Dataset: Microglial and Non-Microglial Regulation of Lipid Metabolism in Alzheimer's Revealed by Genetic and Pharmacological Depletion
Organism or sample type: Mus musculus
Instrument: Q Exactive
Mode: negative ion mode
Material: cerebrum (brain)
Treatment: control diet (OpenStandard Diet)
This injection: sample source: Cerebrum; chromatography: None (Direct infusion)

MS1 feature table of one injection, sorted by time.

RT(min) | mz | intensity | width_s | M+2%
2.10 | 973.549 | 1.7e4 | 4 | -
2.10 | 801.403 | 1.7e4 | 3 | -
2.10 | 709.941 | 1.4e4 | 10 | -
2.10 | 759.465 | 1.3e4 | 5 | -
2.10 | 572.959 | 1.0e4 | 9 | -
2.10 | 589.461 | 1.0e4 | 4 | -
2.10 | 913.528 | 9.5e3 | 5 | -
2.11 | 678.462 | 1.7e4 | 8 | -
2.12 | 739.380 | 1.3e4 | 13 | -
2.12 | 779.477 | 1.0e4 | 3 | -
2.13 | 553.278 | 1.4e4 | 8 | -
2.13 | 575.955 | 1.2e4 | 6 | -
2.13 | 560.453 | 1.0e4 | 12 | -
2.13 | 812.443 | 9.9e3 | 7 | -
2.14 | 940.827 | 1.2e4 | 6 | -
2.15 | 806.545 | 3.4e4 | 3 | -
2.15 | 723.476 | 3.1e4 | 7 | -
2.15 | 941.802 | 2.3e4 | 4 | -
2.15 | 740.009 | 2.3e4 | 8 | -
2.15 | 685.515 | 2.0e4 | 9 | -
2.15 | 768.955 | 1.6e4 | 26 | -
2.15 | 565.330 | 1.6e4 | 7 | -
2.15 | 711.475 | 1.2e4 | 5 | -
2.15 | 816.529 | 1.0e4 | 6 | -
2.15 | 721.461 | 1.0e4 | 4 | -
2.15 | 662.385 | 9.1e3 | 4 | -
2.15 | 655.440 | 8.8e3 | 6 | -
2.16 | 669.456 | 3.6e4 | 3 | -
2.16 | 709.369 | 3.5e4 | 2 | -
2.16 | 764.522 | 3.5e4 | 2 | -
2.16 | 760.985 | 3.4e4 | 7 | -
2.16 | 742.938 | 3.3e4 | 3 | -
2.16 | 860.590 | 3.3e4 | 3 | -
2.16 | 718.464 | 3.3e4 | 4 | -
2.16 | 795.548 | 3.3e4 | 3 | -
2.16 | 728.557 | 3.3e4 | 2 | -
2.16 | 942.924 | 3.2e4 | 13 | -
2.16 | 742.537 | 3.2e4 | 3 | -
2.16 | 805.519 | 3.2e4 | 3 | -
2.16 | 794.567 | 3.2e4 | 2 | -
2.16 | 692.941 | 3.1e4 | 4 | -
2.16 | 564.534 | 3.0e4 | 4 | -
2.16 | 809.551 | 3.0e4 | 7 | -
2.16 | 700.525 | 3.0e4 | 2 | -
2.16 | 659.945 | 2.9e4 | 3 | -
2.16 | 768.528 | 2.8e4 | 2 | -
2.16 | 821.854 | 2.8e4 | 7 | -
2.16 | 593.128 | 2.8e4 | 8 | -
2.16 | 747.495 | 2.7e4 | 3 | -
2.16 | 892.616 | 2.6e4 | 4 | -
2.16 | 841.499 | 2.6e4 | 7 | -
2.16 | 678.402 | 2.6e4 | 32 | -
2.16 | 651.133 | 2.5e4 | 6 | -
2.16 | 584.949 | 2.5e4 | 3 | -
2.16 | 623.526 | 2.4e4 | 7 | -
2.16 | 691.425 | 2.4e4 | 3 | -
2.16 | 607.471 | 2.4e4 | 3 | -
2.16 | 558.953 | 2.4e4 | 4 | -
2.16 | 587.503 | 2.4e4 | 7 | -
2.16 | 557.455 | 2.4e4 | 6 | -
2.16 | 943.537 | 2.4e4 | 7 | -
2.16 | 852.573 | 2.3e4 | 6 | -
2.16 | 585.486 | 2.3e4 | 7 | -
2.16 | 735.452 | 2.1e4 | 8 | -
2.16 | 738.958 | 2.1e4 | 7 | -
2.16 | 880.508 | 2.1e4 | 6 | -
2.16 | 657.382 | 2.1e4 | 2 | -
2.16 | 971.939 | 2.1e4 | 7 | -
2.16 | 732.480 | 2.1e4 | 6 | -
2.16 | 609.356 | 2.1e4 | 3 | -
2.16 | 571.383 | 2.0e4 | 7 | -
2.16 | 789.476 | 1.9e4 | 2 | -
2.16 | 796.483 | 1.9e4 | 6 | -
2.16 | 894.941 | 1.9e4 | 3 | -
2.16 | 795.515 | 1.8e4 | 6 | -
2.16 | 976.782 | 1.8e4 | 5 | -
2.16 | 647.463 | 1.8e4 | 6 | -
2.16 | 776.506 | 1.8e4 | 5 | -
2.16 | 986.931 | 1.8e4 | 5 | -
2.16 | 614.462 | 1.8e4 | 3 | -
2.16 | 557.308 | 1.7e4 | 7 | -
2.16 | 758.495 | 1.7e4 | 8 | -
2.16 | 782.432 | 1.6e4 | 10 | -
2.16 | 720.516 | 1.6e4 | 6 | -
2.16 | 808.568 | 1.6e4 | 16 | -
2.16 | 560.474 | 1.5e4 | 6 | -
2.16 | 585.507 | 1.5e4 | 3 | -
2.16 | 629.388 | 1.5e4 | 12 | -
2.16 | 719.285 | 1.5e4 | 10 | -
2.16 | 740.940 | 1.4e4 | 8 | -
2.16 | 621.450 | 1.4e4 | 8 | -
2.16 | 908.922 | 1.4e4 | 6 | -
2.16 | 685.543 | 1.3e4 | 7 | -
2.16 | 613.409 | 1.3e4 | 9 | -
2.16 | 750.481 | 1.1e4 | 8 | -
2.17 | 790.957 | 1.0e4 | 4 | -
2.18 | 973.549 | 7.2e3 | 3 | -
2.20 | 604.965 | 6.8e3 | 6 | -
2.21 | 781.518 | 1.4e4 | 3 | -
2.21 | 888.848 | 1.4e4 | 8 | -
2.21 | 862.555 | 1.2e4 | 13 | -
2.21 | 822.525 | 1.1e4 | 3 | -
2.21 | 670.460 | 1.0e4 | 3 | -
2.22 | 777.561 | 1.3e4 | 15 | -
2.22 | 779.576 | 1.1e4 | 14 | -
2.22 | 759.535 | 1.0e4 | 5 | -
2.22 | 713.492 | 2.3e4 | 5 | -
2.22 | 834.563 | 1.6e4 | 6 | -
2.22 | 600.511 | 1.2e4 | 3 | -
2.22 | 736.439 | 1.0e4 | 2 | -
2.22 | 703.516 | 9.8e3 | 8 | -
2.22 | 830.589 | 9.6e3 | 4 | -
2.22 | 622.956 | 7.2e3 | 4 | -
2.23 | 747.978 | 3.5e4 | 3 | -
2.23 | 728.009 | 3.4e4 | 3 | -
2.23 | 710.970 | 2.7e4 | 6 | -
2.23 | 774.497 | 2.0e4 | 5 | -
2.23 | 936.839 | 2.0e4 | 7 | -
2.23 | 722.451 | 1.5e4 | 10 | -
2.23 | 752.847 | 1.5e4 | 7 | -
2.23 | 961.936 | 1.4e4 | 3 | -
2.23 | 785.488 | 1.3e4 | 4 | -
2.23 | 683.306 | 1.3e4 | 4 | -
2.23 | 875.927 | 1.3e4 | 2 | -
2.23 | 704.958 | 1.2e4 | 16 | -
2.23 | 724.965 | 1.2e4 | 4 | -
2.23 | 683.499 | 1.2e4 | 4 | -
2.23 | 834.946 | 1.1e4 | 4 | -
2.23 | 775.530 | 9.0e3 | 8 | -
2.27 | 944.541 | 1.5e4 | 3 | -
2.27 | 639.461 | 1.5e4 | 16 | -
2.27 | 917.486 | 1.3e4 | 5 | -
2.27 | 837.581 | 9.9e3 | 5 | -
2.27 | 631.404 | 9.8e3 | 4 | -
2.27 | 859.471 | 9.7e3 | 3 | -
2.27 | 789.475 | 8.0e3 | 2 | -
2.27 | 982.861 | 7.2e3 | 2 | -
2.28 | 685.515 | 1.2e4 | 4 | -
2.28 | 749.434 | 7.9e3 | 7 | -
2.29 | 734.469 | 2.5e4 | 3 | -
2.29 | 863.608 | 2.4e4 | 3 | -
2.29 | 835.586 | 2.4e4 | 5 | -
2.29 | 822.526 | 2.0e4 | 4 | -
2.29 | 958.918 | 2.0e4 | 5 | -
2.29 | 917.853 | 1.8e4 | 3 | -
2.29 | 759.477 | 1.7e4 | 6 | -
2.29 | 605.455 | 1.6e4 | 4 | -
2.29 | 588.348 | 1.6e4 | 5 | -
2.29 | 825.930 | 1.6e4 | 5 | -
2.29 | 689.393 | 1.5e4 | 5 | -
2.29 | 993.926 | 1.3e4 | 8 | -
2.29 | 573.433 | 1.3e4 | 4 | -
2.29 | 653.383 | 1.3e4 | 7 | -
2.29 | 585.377 | 1.3e4 | 4 | -
2.29 | 660.387 | 1.2e4 | 4 | -
2.29 | 659.400 | 1.2e4 | 10 | -
2.29 | 729.542 | 1.2e4 | 6 | -
2.29 | 550.518 | 1.2e4 | 4 | -
2.29 | 593.179 | 1.2e4 | 6 | -
2.29 | 622.956 | 1.1e4 | 4 | -
2.29 | 662.385 | 1.1e4 | 5 | -
2.29 | 743.540 | 1.1e4 | 9 | -
2.29 | 617.388 | 9.2e3 | 9 | -
2.29 | 880.510 | 9.0e3 | 3 | -
2.31 | 769.532 | 6.1e3 | 3 | -
2.32 | 709.941 | 1.4e4 | 5 | -
2.32 | 560.453 | 1.0e4 | 4 | -
2.32 | 575.955 | 9.6e3 | 5 | -
2.32 | 795.441 | 7.1e3 | 3 | -
2.32 | 714.497 | 6.6e3 | 3 | -
2.32 | 601.950 | 6.2e3 | 6 | -
2.33 | 565.330 | 8.9e3 | 4 | -
2.33 | 674.968 | 6.0e3 | 3 | -
2.34 | 643.445 | 7.7e3 | 4 | -
2.38 | 711.475 | 1.4e4 | 4 | -
2.40 | 688.390 | 3.3e4 | 4 | -
2.40 | 741.381 | 2.6e4 | 4 | -
2.40 | 713.993 | 2.5e4 | 4 | -
2.40 | 943.538 | 2.4e4 | 4 | -
2.40 | 607.471 | 2.2e4 | 6 | -
2.40 | 759.978 | 1.6e4 | 9 | -
2.40 | 587.319 | 1.5e4 | 10 | -
2.40 | 754.573 | 1.5e4 | 4 | -
2.40 | 599.341 | 1.3e4 | 7 | -
2.40 | 572.959 | 1.1e4 | 16 | -
2.40 | 675.485 | 1.1e4 | 17 | -
2.40 | 553.278 | 1.1e4 | 4 | -
2.40 | 685.515 | 1.0e4 | 6 | -
2.40 | 758.968 | 9.4e3 | 4 | -
2.41 | 887.476 | 3.4e4 | 3 | -
2.41 | 794.948 | 2.8e4 | 4 | -
2.41 | 796.510 | 2.6e4 | 3 | -
2.41 | 643.381 | 2.5e4 | 4 | -
2.41 | 749.530 | 2.4e4 | 8 | -
2.41 | 695.462 | 2.1e4 | 4 | -
2.41 | 782.495 | 2.0e4 | 5 | -
2.41 | 615.373 | 1.9e4 | 3 | -
2.41 | 623.526 | 1.7e4 | 10 | -
2.41 | 581.432 | 1.7e4 | 8 | -
2.41 | 816.529 | 1.7e4 | 6 | -
2.41 | 601.321 | 1.6e4 | 5 | -
2.41 | 571.109 | 1.5e4 | 8 | -
2.41 | 756.935 | 1.5e4 | 5 | -
2.41 | 667.942 | 1.4e4 | 4 | -
2.41 | 789.527 | 1.3e4 | 4 | -
2.41 | 668.961 | 1.2e4 | 10 | -
2.42 | 659.548 | 3.5e4 | 3 | -
2.42 | 722.450 | 3.4e4 | 3 | -
2.42 | 830.532 | 3.4e4 | 6 | -
2.42 | 665.438 | 3.3e4 | 5 | -
2.42 | 948.838 | 3.3e4 | 8 | -
2.42 | 861.546 | 3.3e4 | 3 | -
2.42 | 773.993 | 3.2e4 | 3 | -
2.42 | 728.009 | 3.2e4 | 4 | -
2.42 | 786.563 | 3.1e4 | 6 | -
2.42 | 768.528 | 3.1e4 | 3 | -
2.42 | 728.557 | 3.1e4 | 3 | -
2.42 | 772.985 | 3.1e4 | 5 | -
2.42 | 720.516 | 3.0e4 | 4 | -
2.42 | 611.094 | 3.0e4 | 7 | -
2.42 | 721.499 | 3.0e4 | 6 | -
2.42 | 758.531 | 3.0e4 | 4 | -
2.42 | 572.429 | 3.0e4 | 7 | -
2.42 | 591.182 | 3.0e4 | 7 | -
2.42 | 934.940 | 3.0e4 | 6 | -
2.42 | 751.545 | 2.9e4 | 6 | -
2.42 | 800.542 | 2.9e4 | 5 | -
2.42 | 941.802 | 2.9e4 | 3 | -
2.42 | 684.539 | 2.9e4 | 3 | -
2.42 | 764.522 | 2.9e4 | 5 | -
2.42 | 864.567 | 2.8e4 | 6 | -
2.42 | 576.952 | 2.8e4 | 6 | -
2.42 | 710.467 | 2.7e4 | 5 | -
2.42 | 716.521 | 2.7e4 | 9 | -
2.42 | 842.588 | 2.7e4 | 7 | -
2.42 | 718.464 | 2.7e4 | 4 | -
2.42 | 565.518 | 2.7e4 | 4 | -
2.42 | 647.399 | 2.7e4 | 4 | -
2.42 | 581.512 | 2.6e4 | 4 | -
2.42 | 784.484 | 2.6e4 | 7 | -
2.42 | 739.438 | 2.5e4 | 5 | -
2.42 | 722.511 | 2.5e4 | 4 | -
2.42 | 564.534 | 2.4e4 | 4 | -
2.42 | 651.133 | 2.4e4 | 4 | -
2.42 | 892.531 | 2.4e4 | 6 | -
2.42 | 600.510 | 2.4e4 | 5 | -
2.42 | 589.185 | 2.4e4 | 6 | -
2.42 | 719.285 | 2.4e4 | 5 | -
2.42 | 876.585 | 2.3e4 | 3 | -
2.42 | 721.281 | 2.3e4 | 10 | -
2.42 | 854.494 | 2.2e4 | 4 | -
2.42 | 841.499 | 2.2e4 | 8 | -
2.42 | 794.567 | 2.2e4 | 6 | -
2.42 | 705.407 | 2.2e4 | 4 | -
2.42 | 876.620 | 2.2e4 | 5 | -
2.42 | 623.465 | 2.1e4 | 5 | -
2.42 | 659.944 | 2.1e4 | 6 | -
2.42 | 966.849 | 2.1e4 | 9 | -
2.42 | 807.498 | 2.0e4 | 9 | -
2.42 | 630.375 | 2.0e4 | 4 | -
2.42 | 887.607 | 2.0e4 | 4 | -
2.42 | 776.506 | 1.9e4 | 8 | -
2.42 | 861.592 | 1.9e4 | 6 | -
2.42 | 744.552 | 1.8e4 | 9 | -
2.42 | 585.487 | 1.8e4 | 8 | -
2.42 | 902.637 | 1.8e4 | 4 | -
2.42 | 645.386 | 1.8e4 | 5 | -
2.42 | 734.469 | 1.8e4 | 4 | -
2.42 | 940.827 | 1.7e4 | 11 | -
2.42 | 874.605 | 1.7e4 | 5 | -
2.42 | 795.515 | 1.7e4 | 4 | -
2.42 | 812.578 | 1.7e4 | 5 | -
2.42 | 821.543 | 1.7e4 | 7 | -
2.42 | 625.942 | 1.6e4 | 8 | -
2.42 | 781.531 | 1.6e4 | 5 | -
2.42 | 578.068 | 1.6e4 | 8 | -
2.42 | 819.515 | 1.6e4 | 9 | -
2.42 | 581.273 | 1.5e4 | 6 | -
2.42 | 871.947 | 1.5e4 | 11 | -
2.42 | 779.478 | 1.5e4 | 5 | -
2.42 | 818.579 | 1.5e4 | 7 | -
2.42 | 759.464 | 1.5e4 | 10 | -
2.42 | 900.857 | 1.5e4 | 9 | -
2.42 | 683.307 | 1.5e4 | 8 | -
2.42 | 907.530 | 1.4e4 | 5 | -
2.42 | 770.426 | 1.4e4 | 5 | -
2.42 | 685.305 | 1.3e4 | 4 | -
2.42 | 555.439 | 1.3e4 | 10 | -
2.42 | 825.929 | 1.3e4 | 7 | -
2.42 | 860.541 | 1.3e4 | 6 | -
2.42 | 613.408 | 1.3e4 | 6 | -
2.42 | 796.986 | 1.3e4 | 6 | -
2.42 | 655.441 | 1.2e4 | 4 | -
2.42 | 783.464 | 1.2e4 | 7 | -
2.42 | 721.335 | 1.1e4 | 4 | -
2.42 | 587.502 | 3.0e4 | 4 | -
2.42 | 786.391 | 2.8e4 | 4 | -
2.42 | 617.945 | 2.4e4 | 5 | -
2.42 | 722.969 | 2.2e4 | 3 | -
2.42 | 598.358 | 2.2e4 | 6 | -
2.42 | 875.926 | 1.8e4 | 7 | -
2.42 | 559.347 | 1.8e4 | 6 | -
2.42 | 712.483 | 1.5e4 | 8 | -
2.42 | 558.953 | 1.5e4 | 3 | -
2.42 | 585.377 | 1.4e4 | 3 | -
2.44 | 851.525 | 1.2e4 | 8 | -
2.44 | 822.576 | 1.1e4 | 5 | -
2.46 | 918.944 | 1.0e4 | 6 | -
2.47 | 692.941 | 3.5e4 | 3 | -
2.47 | 842.931 | 3.1e4 | 4 | -
2.47 | 804.952 | 2.5e4 | 14 | -
2.47 | 626.949 | 2.3e4 | 5 | -
2.47 | 902.950 | 2.0e4 | 13 | -
2.47 | 616.360 | 1.9e4 | 4 | -
2.47 | 818.531 | 1.8e4 | 15 | -
2.47 | 853.844 | 1.7e4 | 10 | -
2.47 | 775.529 | 1.4e4 | 8 | -
2.47 | 670.957 | 1.3e4 | 10 | -
2.47 | 768.544 | 1.2e4 | 5 | -
2.47 | 758.968 | 1.2e4 | 3 | -
2.47 | 560.453 | 1.1e4 | 4 | -
2.47 | 643.368 | 1.1e4 | 5 | -
2.47 | 956.920 | 1.0e4 | 6 | -
2.47 | 571.383 | 9.5e3 | 3 | -
2.47 | 603.249 | 9.5e3 | 5 | -
2.47 | 922.849 | 7.7e3 | 3 | -
2.48 | 872.839 | 2.1e4 | 5 | -
2.48 | 787.852 | 1.7e4 | 10 | -
2.48 | 704.959 | 1.1e4 | 7 | -
2.48 | 761.949 | 7.6e3 | 5 | -
2.49 | 709.368 | 3.0e4 | 4 | -
2.49 | 934.939 | 2.5e4 | 4 | -
2.49 | 806.528 | 2.5e4 | 7 | -
2.49 | 728.557 | 2.0e4 | 3 | -
2.49 | 822.525 | 1.8e4 | 4 | -
2.49 | 679.358 | 1.8e4 | 9 | -
2.49 | 836.942 | 1.7e4 | 5 | -
2.49 | 836.577 | 1.6e4 | 3 | -
2.49 | 758.495 | 1.2e4 | 5 | -
2.49 | 720.954 | 1.1e4 | 16 | -
2.49 | 779.478 | 1.1e4 | 3 | -
2.49 | 647.463 | 1.1e4 | 10 | -
2.49 | 783.463 | 1.1e4 | 3 | -
2.49 | 908.922 | 9.5e3 | 3 | -
2.49 | 589.460 | 8.3e3 | 3 | -
2.49 | 580.270 | 2.9e4 | 8 | -
2.49 | 806.544 | 2.6e4 | 3 | -
2.49 | 664.346 | 2.5e4 | 9 | -
2.49 | 647.399 | 2.2e4 | 4 | -
2.49 | 925.923 | 1.6e4 | 5 | -
2.49 | 623.295 | 1.3e4 | 5 | -
2.49 | 827.941 | 1.2e4 | 7 | -
2.49 | 827.490 | 1.2e4 | 5 | -
2.49 | 610.280 | 1.2e4 | 3 | -
2.49 | 880.606 | 1.1e4 | 4 | -
2.49 | 683.499 | 9.7e3 | 6 | -
2.49 | 703.516 | 9.6e3 | 3 | -
2.49 | 816.857 | 9.2e3 | 4 | -
2.49 | 852.953 | 9.0e3 | 7 | -
2.50 | 834.946 | 1.2e4 | 6 | -
2.50 | 774.961 | 8.3e3 | 5 | -
2.51 | 754.955 | 5.2e3 | 4 | -
2.52 | 722.468 | 1.2e4 | 16 | -
2.56 | 689.393 | 1.1e4 | 8 | -
2.56 | 801.403 | 9.0e3 | 4 | -
2.56 | 761.491 | 3.2e4 | 6 | -
2.56 | 557.334 | 3.1e4 | 11 | -
2.56 | 735.476 | 2.9e4 | 5 | -
2.56 | 709.368 | 2.8e4 | 11 | -
2.56 | 601.360 | 1.9e4 | 4 | -
2.56 | 723.476 | 1.9e4 | 6 | -
2.56 | 846.526 | 1.9e4 | 4 | -
2.56 | 809.515 | 1.8e4 | 11 | -
2.56 | 744.552 | 1.6e4 | 4 | -
2.56 | 575.946 | 1.5e4 | 4 | -
2.56 | 794.568 | 1.4e4 | 7 | -
2.56 | 586.494 | 1.3e4 | 8 | -
2.56 | 765.524 | 1.2e4 | 9 | -
2.56 | 600.510 | 1.1e4 | 14 | -
2.56 | 622.956 | 9.8e3 | 3 | -
2.57 | 567.534 | 3.1e4 | 7 | -
2.57 | 834.582 | 3.0e4 | 12 | -
2.57 | 576.952 | 2.7e4 | 12 | -
2.57 | 858.469 | 2.5e4 | 4 | -
2.57 | 771.393 | 2.3e4 | 4 | -
2.57 | 583.471 | 2.2e4 | 4 | -
2.57 | 828.460 | 1.9e4 | 4 | -
2.57 | 678.463 | 1.5e4 | 9 | -
2.57 | 564.534 | 1.5e4 | 5 | -
2.57 | 607.471 | 1.3e4 | 6 | -
2.57 | 712.483 | 1.3e4 | 3 | -
2.57 | 728.376 | 1.2e4 | 7 | -
2.57 | 852.953 | 1.0e4 | 21 | -
2.57 | 660.386 | 9.6e3 | 7 | -
2.57 | 585.508 | 8.3e3 | 5 | -
2.57 | 724.946 | 8.2e3 | 7 | -
2.57 | 656.400 | 7.8e3 | 4 | -
2.58 | 695.412 | 2.5e4 | 12 | -
2.58 | 598.359 | 2.2e4 | 6 | -
2.58 | 703.403 | 1.9e4 | 5 | -
